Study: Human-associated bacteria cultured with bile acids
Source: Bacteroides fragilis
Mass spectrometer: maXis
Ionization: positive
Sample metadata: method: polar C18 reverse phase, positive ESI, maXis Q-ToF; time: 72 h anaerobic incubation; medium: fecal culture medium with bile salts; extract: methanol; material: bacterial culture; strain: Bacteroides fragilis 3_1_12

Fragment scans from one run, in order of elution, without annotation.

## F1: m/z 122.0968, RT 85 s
m/z (Th);Abund
77.0389;649
78.9859;115
79.0531;285
80.0486;39
80.0609;73
82.0703;86
91.0580;63
93.0607;54
95.0497;193
97.9320;44
100.9883;70
103.0547;930
104.0538;47
105.0427;286
105.0698;1000
106.0478;36
106.0740;210
120.0805;36

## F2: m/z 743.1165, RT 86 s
m/z (Th);Abund
105.0709;420
122.0960;207
123.0986;41
155.1154;47
176.0407;58
183.1508;40
184.0739;70
199.0027;40
200.1321;48
224.1104;51
240.1320;49
259.9697;42
276.1157;39
286.1298;48
295.1686;83
297.1406;36
302.1059;51
311.9712;48
332.8875;40
359.1337;56
375.2178;35
379.6522;65
402.1064;47
407.8866;47
417.0123;45
417.9593;46
420.9819;51
430.1767;36
547.1833;35
622.0257;1000
623.0309;216
624.0356;54
625.0235;54
627.9155;56
628.0636;46
724.3174;55

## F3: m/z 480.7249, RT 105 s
m/z (Th);Abund
100.0789;77
110.0719;77
122.0700;95
127.0852;112
136.0421;101
150.0893;97
152.1060;95
153.0632;87
156.1042;112
165.1001;87
166.9396;85
170.0247;103
171.0724;153
186.1137;83
188.1084;83
201.1247;1000
204.1166;83
232.1385;93
244.1284;85
263.1126;85
281.1089;110
285.1164;83
293.1581;110
294.1546;77
295.1564;99
302.0528;79
311.1514;85
319.9162;83
321.3767;83
333.0367;79
345.1886;128
347.1511;97
355.0870;89
400.1934;93
408.2797;79
419.7119;81

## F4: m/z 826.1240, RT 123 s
m/z (Th);Abund
132.0816;32
146.0621;63
157.0500;38
158.9747;35
188.0712;467
189.0737;62
201.0756;27
205.0964;201
206.0983;35
226.1115;27
319.0478;32
329.9073;38
401.3531;38
464.1839;34
467.0455;32
477.0027;35
477.9893;41
510.0442;31
555.7540;46
558.0201;28
562.9957;32
588.2564;31
595.3149;32
602.9688;29
621.8295;47
621.9538;43
622.0297;1000
622.3693;37
623.0330;283
623.7854;43
627.1757;35
635.2309;33
702.6923;30
746.3871;37
747.0091;49
816.9662;43

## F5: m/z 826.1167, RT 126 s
m/z (Th);Abund
146.0588;26
188.0707;376
189.0752;50
205.0955;82
206.0994;20
540.0052;38
622.0289;1000
623.0311;143

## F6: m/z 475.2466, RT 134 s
m/z (Th);Abund
86.0594;394
101.0767;411
127.0859;826
129.1044;763
143.0878;347
145.0591;441
155.0822;640
158.0903;381
165.1023;424
166.1035;385
168.0762;894
169.1074;356
171.0787;360
175.1202;466
183.1119;360
186.0865;551
186.1243;373
189.0852;678
238.1141;343
246.1490;352
255.1449;517
265.1287;347
266.1138;928
268.1295;381
269.1614;525
286.1403;589
300.1846;356
312.1689;504
334.1783;1000
334.6761;563
382.7065;831
383.2115;877
397.1516;403
400.2324;983
466.2370;644
466.7376;365

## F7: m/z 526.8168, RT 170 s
m/z (Th);Abund
86.0969;147
112.0873;49
115.0872;36
120.0829;72
127.0877;53
132.0990;28
143.0870;28
155.0821;111
171.1130;43
183.1489;52
184.1567;25
211.1454;25
217.1367;37
229.1552;1000
230.1602;112
245.1275;26
248.0074;25
254.1511;36
278.1514;24
284.1433;31
302.1564;24
313.2055;30
313.6914;48
327.6934;40
331.1931;28
336.2073;46
342.2007;35
376.2244;45
398.7547;68
399.2040;37
399.2446;27
405.2209;27
422.2454;28
441.7612;35
470.7696;32
523.3339;65

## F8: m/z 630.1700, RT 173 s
m/z (Th);Abund
129.1059;110
175.0728;100
177.0577;145
199.0316;92
201.1326;110
205.0901;129
273.0251;120
303.0879;1000
303.1295;104
304.0933;251
317.0153;92
325.0634;110
326.1972;98
331.0714;159
331.1015;753
332.0914;100
380.2246;104
395.0635;96
401.0778;212
402.2064;94
419.0619;149
427.1782;102
439.0690;96
465.1245;120
465.1625;131
474.9981;90
476.1125;280
477.1308;159
477.2729;100
483.1107;139
487.1247;165
487.2052;98
492.9913;102
497.6758;125
506.8838;96
531.2487;102

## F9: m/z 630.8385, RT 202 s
m/z (Th);Abund
127.0866;119
136.0786;99
154.1201;127
187.1088;144
188.1112;279
199.1078;124
215.1368;119
226.0708;109
229.1549;1000
230.1568;97
232.1515;92
234.1275;104
237.1359;142
267.1318;107
306.0223;109
312.1887;104
333.1800;99
341.1165;102
360.8536;104
366.1768;236
392.9432;119
394.8650;104
409.0232;112
410.8980;107
440.2915;179
462.2357;97
471.8494;112
477.1314;99
481.2113;142
482.3297;92
485.2160;117
485.2739;117
572.2491;197
588.6343;97
608.1516;112
611.3007;99

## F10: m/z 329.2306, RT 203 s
m/z (Th);Abund
86.0952;51
95.0915;70
130.0527;60
135.0140;52
137.9959;76
144.0872;57
146.0604;51
152.0549;55
152.1047;54
153.9809;61
163.0562;55
174.9639;56
178.9845;83
179.9474;54
192.8868;56
194.0177;64
197.0925;62
201.1037;46
206.9320;65
208.1442;78
208.9615;59
209.0914;51
210.0104;66
210.8558;126
219.9199;52
230.9059;46
233.0276;56
235.0648;60
239.1258;72
256.9076;52
261.0403;47
268.0716;60
268.9191;64
294.8276;46
305.9036;59
329.2305;1000

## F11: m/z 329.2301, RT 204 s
m/z (Th);Abund
93.0682;79
108.0486;108
113.9893;79
126.0537;130
135.0497;146
136.8316;122
137.0946;146
142.0883;84
149.0540;130
154.1225;92
155.0464;54
155.0703;149
168.1011;103
174.9199;98
210.8725;73
212.9944;98
217.8628;84
218.8687;138
229.0760;211
230.8585;122
232.9057;111
241.0787;247
245.8911;130
255.9173;62
260.0820;163
262.0857;57
263.0238;100
267.9217;111
274.9149;133
303.8299;62
310.9224;98
327.2209;84
329.2317;1000

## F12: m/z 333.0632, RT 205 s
m/z (Th);Abund
107.0844;39
108.0465;61
108.8491;38
118.0666;67
120.0798;37
130.0661;249
131.0354;63
135.0688;68
156.0795;59
158.1188;48
170.0614;49
177.0499;73
198.9672;48
213.1244;57
218.0290;31
225.1678;39
233.1271;65
236.8742;35
240.0010;37
251.0448;36
254.0177;39
263.0727;44
268.8946;53
275.8861;61
285.1095;51
286.0822;38
286.1167;43
287.0749;55
288.0678;47
297.1497;45
299.0959;44
307.0565;39
311.0801;42
325.8607;36
331.2013;27
333.0668;1000

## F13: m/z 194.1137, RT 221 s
m/z (Th);Abund
91.0521;48
101.9477;91
105.0689;94
106.0514;117
107.0485;411
108.0521;65
121.1010;65
131.9293;88
131.9494;76
132.0031;72
135.0430;1000
136.9308;50
137.1429;43
141.9132;53
148.9711;64
149.8573;36
159.0126;60
162.8992;53
170.9130;55
171.0212;58
171.0522;58
172.9128;60
188.9231;134
192.1389;55

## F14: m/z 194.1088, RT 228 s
m/z (Th);Abund
76.9260;54
83.9415;121
93.0575;89
97.9910;69
98.0595;94
105.0684;87
107.0508;1000
118.9213;89
124.9254;112
125.0477;96
133.0665;80
135.0435;746
136.0476;114
136.9294;62
141.9726;98
147.0228;56
153.9255;83
154.0774;78
155.0250;123
161.0678;69
171.0643;83
172.0247;107
173.0498;58
177.9164;98
181.9259;83
188.9272;85
189.9182;91

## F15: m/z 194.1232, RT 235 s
m/z (Th);Abund
83.0473;52
98.0608;66
101.9640;65
103.9225;55
107.0272;78
107.0503;625
108.0528;42
109.9539;49
118.9563;51
122.0613;40
123.0115;52
126.0200;51
131.9298;58
132.0436;69
135.0452;1000
135.0959;37
136.9345;75
138.0566;60
140.1726;46
141.9573;95
145.9800;102
155.0413;54
157.0070;77
160.9756;65
161.9655;86
162.8965;74
163.0401;88
170.9417;68
172.9480;66
176.9619;69
186.0237;68
194.1205;146

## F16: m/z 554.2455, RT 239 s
m/z (Th);Abund
90.9776;22
130.1010;32
198.8921;16
294.9602;26
320.0431;20
345.1112;21
351.8517;34
366.0215;15
369.8231;20
377.4066;21
378.9057;23
383.7098;24
388.0482;20
390.1855;16
406.0420;28
414.2723;23
439.0625;20
450.0433;19
455.0889;16
478.1374;20
492.1667;24
496.9699;23
497.2567;26
500.2202;35
504.2000;19
505.1892;19
511.0939;26
511.2385;22
516.1920;24
518.2289;38
519.1968;28
536.2360;50
537.2430;33
547.5444;28
552.3033;18
554.2452;1000

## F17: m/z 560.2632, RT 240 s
m/z (Th);Abund
155.0791;29
171.1140;21
190.9921;18
194.0196;25
223.0311;26
333.0060;27
337.2551;37
354.1157;22
356.0608;23
377.7469;21
391.2638;19
395.9710;25
410.1328;24
414.1951;19
415.7429;19
423.1558;20
426.9672;21
443.9849;24
449.2784;23
463.8979;24
483.5571;24
484.2424;20
492.5135;21
494.9935;30
501.2416;53
506.2413;35
517.1906;18
518.2104;22
533.2516;24
534.2066;37
536.2183;19
541.2024;18
541.2405;21
554.2498;57
558.2465;34
560.2623;1000

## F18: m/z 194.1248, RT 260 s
m/z (Th);Abund
81.0327;61
82.9821;95
95.0903;71
103.0545;63
105.0714;81
107.0520;234
107.9025;64
108.0503;76
108.9151;85
118.9215;92
134.9473;81
135.0454;1000
136.0476;156
138.9455;42
144.9695;63
146.9755;47
152.9012;44
153.1392;44
162.0154;53
167.9140;70
170.9103;47
172.9195;81
180.8984;70
181.0338;81
188.9278;120
190.9662;51

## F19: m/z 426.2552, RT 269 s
m/z (Th);Abund
123.0801;50
145.1010;39
146.1055;61
157.1020;60
185.1354;39
199.1441;51
200.1542;43
203.1445;45
209.1352;50
211.1517;49
225.1636;43
227.1548;54
235.1416;47
245.1556;116
253.1590;77
253.1915;77
255.1781;75
271.1682;125
285.1928;62
297.1827;78
317.2301;178
325.2558;42
335.2392;511
336.2422;87
353.2475;1000
354.2556;258
371.2556;350
372.2713;93
389.2626;48
399.2359;63
399.7372;49
408.2417;57
408.7409;41
409.2032;78
410.2139;49
417.7490;47

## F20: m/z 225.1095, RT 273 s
m/z (Th);Abund
81.0359;407
81.0714;331
90.9454;492
95.0869;449
97.9718;322
101.9520;534
105.0748;297
109.1027;814
115.9800;356
119.0374;365
119.9612;348
130.8836;331
135.9397;322
137.9659;381
140.9988;297
141.0284;322
147.0381;356
151.0639;415
157.1055;254
159.9703;331
162.9645;399
176.9093;534
185.9088;314
188.9483;288
191.0015;1000
193.0001;356
195.0102;365
196.9769;373
199.0581;348
203.0807;449
203.8975;356
207.0316;771
208.0309;263
209.0074;899
209.0305;585
211.1480;314

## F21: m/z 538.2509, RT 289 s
m/z (Th);Abund
86.0953;98
173.0022;91
174.0765;98
186.9215;117
195.8708;80
205.0621;76
232.9161;94
249.0201;76
258.0266;91
273.1421;113
273.9642;104
308.8778;78
332.3656;96
341.9735;143
346.2669;54
352.0818;94
359.2552;72
411.8329;96
427.9301;104
429.4509;163
440.9486;74
445.1964;72
445.2195;91
446.6660;89
454.8008;43
462.1801;72
473.2775;80
473.7061;59
476.9545;70
501.9104;59
503.2044;124
504.2042;65
520.1469;67
520.2427;170
521.7602;61
538.2519;1000

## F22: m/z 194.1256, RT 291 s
m/z (Th);Abund
77.0397;72
79.0542;109
90.9015;48
91.0555;50
98.9761;49
104.9572;62
107.0511;407
111.9506;48
123.0781;59
132.8905;83
133.0638;43
133.9907;72
135.0439;1000
136.0473;63
136.9307;67
141.9577;56
143.9752;46
151.9704;93
154.9379;29
164.0670;74
164.9005;38
175.9135;59
181.9982;55
183.9096;59
187.9345;67
190.9314;55

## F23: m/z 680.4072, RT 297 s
m/z (Th);Abund
142.9505;57
158.0798;57
159.1121;57
167.9858;62
230.9330;57
261.1909;90
262.1861;70
274.1521;62
354.9321;59
355.2629;1000
356.2677;118
358.2783;65
373.2755;450
391.2949;59
392.2467;70
410.2487;62
431.2927;112
447.2400;80
465.2521;215
483.2711;83
503.7245;69
545.2182;132
555.6337;83
574.5928;64
603.1864;60
622.8430;69
623.4065;62
632.2273;66
632.4156;99
632.9227;79
633.3514;71
638.9177;60
650.7570;61
651.3871;182
660.3912;66
660.9011;59

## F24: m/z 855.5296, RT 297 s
m/z (Th);Abund
85.0255;66
130.1076;95
139.1107;59
175.0742;68
245.1281;52
338.7753;55
355.2503;86
381.3290;67
393.2794;52
400.0959;55
431.2671;126
445.2583;74
447.2469;372
448.2407;203
451.2209;52
465.2135;75
465.2535;731
466.1795;91
466.2487;73
483.2642;246
484.2645;81
487.2845;54
491.1696;74
494.6528;85
511.1270;59
532.9639;59
558.6605;62
640.2194;75
642.3673;56
642.9082;60
652.3965;52
743.2118;71
762.2283;52
764.4330;71
852.4761;64
855.5261;1000

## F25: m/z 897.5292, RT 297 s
m/z (Th);Abund
80.9478;98
82.9468;65
123.0899;74
215.1396;55
301.0824;59
310.1375;79
332.0989;87
355.2645;166
373.2762;60
431.2823;199
432.2938;87
445.1975;58
453.2592;320
469.2447;50
471.2451;65
489.1750;71
489.2367;1000
490.2386;551
491.2377;425
541.3342;50
597.6929;58
644.4857;57
688.8491;51
712.3412;50
726.8278;116
731.3895;51
746.9272;74
756.2823;54
825.6217;51
844.9992;58
855.5281;163
856.4185;53
857.5393;83
861.5597;93
871.5255;54
888.9664;53

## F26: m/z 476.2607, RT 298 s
m/z (Th);Abund
110.1069;96
140.0702;107
195.9157;96
213.1644;187
227.1387;98
227.1808;180
262.1801;118
285.1864;93
304.0317;102
309.9239;118
315.0457;91
325.1968;112
355.2656;1000
356.2677;396
357.8423;123
362.9344;89
368.2625;166
373.2765;155
396.1098;130
401.7559;102
410.2579;107
411.2219;180
420.2158;89
424.0052;141
428.7755;102
431.2516;118
432.2846;214
433.2908;171
438.2934;144
447.2397;658
448.2571;312
450.2384;100
463.0645;112
465.2512;326
465.3422;134
473.1842;112

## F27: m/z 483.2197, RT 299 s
m/z (Th);Abund
98.0606;81
136.9214;95
149.1299;89
154.9276;52
161.0329;91
176.9124;89
181.0856;62
211.1452;50
223.1203;66
227.1880;81
229.1563;83
252.9951;74
279.2135;72
337.2404;99
349.1326;83
355.2645;66
368.1268;64
378.1222;64
391.1436;89
391.2280;89
396.2035;120
408.1692;74
409.1945;56
415.1198;126
421.3551;97
427.0536;87
429.2268;87
429.2624;60
445.1865;48
447.2494;217
448.2453;128
456.2535;95
456.7479;66
465.2547;1000
466.2620;269

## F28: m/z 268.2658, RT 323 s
m/z (Th);Abund
84.9590;109
97.9665;145
121.0280;139
121.0618;132
133.9677;132
140.9239;92
150.8924;132
152.1382;109
159.0837;182
160.9916;102
162.9047;112
169.9235;122
169.9538;175
173.0922;116
180.8846;165
184.8897;135
186.2244;1000
186.9215;122
191.0564;139
203.8880;112
207.0959;109
214.8905;86
214.9326;132
232.9593;109
237.0971;83
240.2668;327
244.0193;112
266.0883;142
268.2621;185

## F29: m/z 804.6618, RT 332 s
m/z (Th);Abund
86.0999;79
104.1072;50
134.9964;63
135.1206;50
154.0210;61
184.0729;1000
226.9545;106
268.8642;50
301.9266;60
350.8902;60
356.7847;56
358.8159;76
372.1720;50
419.0894;121
438.1882;103
444.8178;48
455.6620;70
488.8007;66
501.1659;58
512.1213;75
540.6288;36
542.0406;61
550.9424;48
618.3262;58
620.6576;65
622.0225;43
624.0373;83
641.1678;41
643.9005;55
672.2689;83
677.1071;70
739.4770;41

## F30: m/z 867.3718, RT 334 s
m/z (Th);Abund
80.9484;27
204.0820;26
275.0917;33
333.2107;29
356.9947;27
365.1898;31
426.8847;24
433.0069;27
437.1888;73
453.1068;34
453.1665;1000
454.0806;33
454.1727;197
455.1678;107
456.1704;31
478.1859;31
485.4974;42
501.3304;31
512.9244;27
521.3308;29
566.6576;23
622.9645;28
626.9118;26
635.6418;42
647.6536;34
652.8047;24
664.2564;30
701.0108;24
717.8071;30
724.8427;27
736.5213;37
763.1100;28
764.8987;25
770.6561;26
808.8245;41
809.2953;27

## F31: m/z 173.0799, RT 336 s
m/z (Th);Abund
76.9306;63
84.9594;124
89.9073;66
89.9402;54
90.9043;1000
91.9641;48
92.9031;199
96.9963;58
98.9766;82
108.9118;58
108.9882;60
118.9085;83
125.9882;49
126.9249;34
130.0665;58
131.9308;196
132.9314;58
133.9263;107
149.9405;150
161.9646;90
167.9456;54
170.9103;60

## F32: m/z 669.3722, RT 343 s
m/z (Th);Abund
90.9783;58
145.0365;58
176.9767;86
194.9617;48
201.0191;65
225.0261;72
308.9011;49
316.9646;83
328.7476;58
339.1335;61
356.6896;60
360.9630;89
371.2070;49
381.1412;45
408.9261;71
422.2011;57
478.0134;51
485.1405;48
490.3252;51
497.4236;68
506.9973;61
524.8478;49
525.2476;52
528.7950;57
533.8322;60
535.7679;63
537.6908;54
548.9693;77
556.0776;65
567.0986;51
595.0903;46
614.7417;114
637.2512;51
649.8736;66
655.0251;71
669.3715;1000

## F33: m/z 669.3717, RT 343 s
m/z (Th);Abund
100.9494;47
117.0562;58
152.8910;47
154.9441;55
162.9197;47
185.0025;47
205.0822;59
281.1483;73
334.8625;51
349.8303;89
356.1214;56
363.0413;64
365.9499;66
381.1546;68
403.0665;64
410.2035;56
421.0056;54
439.9793;56
440.0966;68
470.2948;63
470.9960;74
471.2275;103
493.2047;51
507.2913;110
508.9836;47
537.6424;56
542.8518;66
542.9832;62
550.5833;95
553.3307;55
559.3695;52
579.3067;54
586.5437;56
597.3092;54
620.4996;50
669.3690;1000

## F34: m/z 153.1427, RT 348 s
m/z (Th);Abund
86.9944;85
90.9029;67
92.9057;60
96.0801;187
98.0841;79
111.0938;62
118.9203;45
125.1085;66
128.0262;74
140.9825;83
148.9785;74
153.1399;1000

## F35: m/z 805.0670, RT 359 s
m/z (Th);Abund
184.0741;21
357.2801;71
358.2809;20
415.2821;1000
416.2860;215
417.2882;24
433.2930;153
434.2965;35
608.4202;61
608.9206;42

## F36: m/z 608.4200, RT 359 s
m/z (Th);Abund
135.1196;22
147.1153;30
149.1341;21
203.1790;26
215.1818;32
221.1508;20
275.2014;25
321.2635;30
339.2698;31
340.2715;46
357.2787;1000
358.2839;299
359.2848;21
394.7654;43
403.2722;32
403.7758;25
412.2733;38
415.2739;23
421.2791;31
421.7792;29
431.2481;159
432.2573;61
449.2602;206
450.2629;44
467.2690;102
608.4126;22

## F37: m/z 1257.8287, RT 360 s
m/z (Th);Abund
438.2654;23
473.2416;1000
474.2432;291
475.2392;280
476.2388;80
477.2443;25
829.5506;27
830.5672;25
865.5259;63
866.5326;42
867.5262;48

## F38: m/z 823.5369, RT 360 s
m/z (Th);Abund
184.0758;113
264.2300;41
357.2763;59
359.8287;53
390.9576;41
411.1710;53
415.2834;127
428.6921;52
429.1945;47
430.2662;56
431.1854;59
431.2724;95
432.2704;93
433.2518;47
433.3011;63
437.1709;48
437.2632;76
449.2614;94
454.2076;48
467.2708;87
546.0982;51
558.8137;45
566.5402;242
580.7314;42
608.7082;51
627.3839;53
627.8948;74
628.3024;58
630.7972;47
659.8995;58
661.5971;61
724.3154;53
743.4655;50
748.1449;42
763.2737;48
823.5397;1000

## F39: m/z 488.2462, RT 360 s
m/z (Th);Abund
95.0890;170
107.0886;138
111.0765;115
121.0994;115
199.1522;140
236.0208;138
261.1883;133
272.1459;118
282.1312;123
310.1379;133
333.0772;173
333.1104;130
348.3292;120
349.1260;173
357.2926;328
365.1560;140
370.1410;148
371.1425;148
380.1503;130
393.1411;133
393.1788;185
394.1613;118
409.1815;153
411.2035;1000
412.2073;251
413.1786;150
420.2120;165
427.2016;218
429.2021;659
430.2274;216
431.2488;276
431.7524;123
437.2643;128
446.2103;211
447.2151;155
449.2520;308

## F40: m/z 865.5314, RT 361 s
m/z (Th);Abund
121.0844;92
140.0683;101
216.0618;201
263.2310;90
310.1423;66
337.2744;289
357.2782;79
360.0529;66
397.2669;98
413.2238;64
416.2717;77
431.2329;130
437.2736;114
439.2870;68
450.1672;75
450.2654;68
452.2317;66
473.2415;1000
474.2418;317
475.2353;250
476.2316;73
478.2978;114
485.7585;109
488.1364;81
547.1512;75
555.0685;81
562.1418;90
606.2750;88
621.2639;84
637.1732;75
639.1233;71
642.8859;66
717.3547;68
729.1578;66
734.8898;90
825.5602;73
